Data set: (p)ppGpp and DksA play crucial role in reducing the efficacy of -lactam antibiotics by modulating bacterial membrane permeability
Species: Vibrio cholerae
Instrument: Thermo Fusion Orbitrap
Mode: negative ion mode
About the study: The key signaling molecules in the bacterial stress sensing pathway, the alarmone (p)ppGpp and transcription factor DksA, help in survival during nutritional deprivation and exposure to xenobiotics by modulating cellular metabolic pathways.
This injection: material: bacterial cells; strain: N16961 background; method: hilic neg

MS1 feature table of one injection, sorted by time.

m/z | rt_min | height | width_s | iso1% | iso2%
305.0821 | 0.11 | 2.0e4 | 7 | - | -
186.8835 | 0.11 | 5.5e3 | 39 | - | -
261.8926 | 0.14 | 5.4e3 | 12 | - | -
394.8596 | 0.14 | 5.0e3 | 44 | - | -
222.8504 | 0.17 | 1.0e4 | 44 | - | -
218.9598 | 0.17 | 1.0e4 | 19 | - | -
161.8423 | 0.17 | 7.9e3 | 27 | - | -
166.8365 | 0.17 | 5.3e3 | 43 | - | -
158.8466 | 0.20 | 1.6e4 | 32 | - | -
213.0557 | 0.20 | 1.5e4 | 9 | - | -
157.9941 | 0.23 | 5.0e4 | 43 | - | -
374.6872 | 0.23 | 5.3e3 | 11 | - | -
404.9526 | 0.29 | 6.7e3 | 9 | - | -
145.1118 | 0.29 | 4.8e3 | 12 | - | -
215.9602 | 0.32 | 5.2e3 | 19 | - | -
462.5967 | 0.35 | 6.8e3 | 28 | - | -
161.0454 | 0.35 | 5.0e3 | 19 | - | -
340.7676 | 0.38 | 5.6e3 | 16 | - | -
136.8630 | 0.44 | 1.2e4 | 16 | - | -
218.9863 | 0.44 | 5.4e3 | 16 | - | -
522.5509 | 0.44 | 5.0e3 | 32 | - | -
426.7266 | 0.44 | 4.9e3 | 35 | - | -
169.8768 | 0.47 | 6.9e3 | 7 | - | -
110.0358 | 0.47 | 5.2e3 | 12 | - | -
368.8567 | 0.52 | 6.3e3 | 41 | - | -
442.7004 | 0.52 | 5.5e3 | 34 | - | -
212.9210 | 0.52 | 5.4e3 | 25 | - | -
382.8725 | 0.52 | 4.9e3 | 32 | - | -
648.5246 | 0.52 | 4.8e3 | 32 | - | -
600.5948 | 0.55 | 5.0e3 | 25 | - | -
294.9242 | 0.58 | 7.1e3 | 46 | - | -
459.0425 | 0.58 | 5.4e3 | 34 | - | -
200.1737 | 0.58 | 5.4e3 | 41 | - | -
308.9399 | 0.61 | 5.5e3 | 16 | - | -
125.9287 | 0.61 | 4.9e3 | 19 | - | -
169.8768 | 0.64 | 6.9e3 | 11 | - | -
280.8197 | 0.64 | 6.1e3 | 27 | - | -
558.7382 | 0.64 | 5.5e3 | 14 | - | -
416.8476 | 0.64 | 5.3e3 | 18 | - | -
982.1184 | 0.67 | 5.9e3 | 21 | - | -
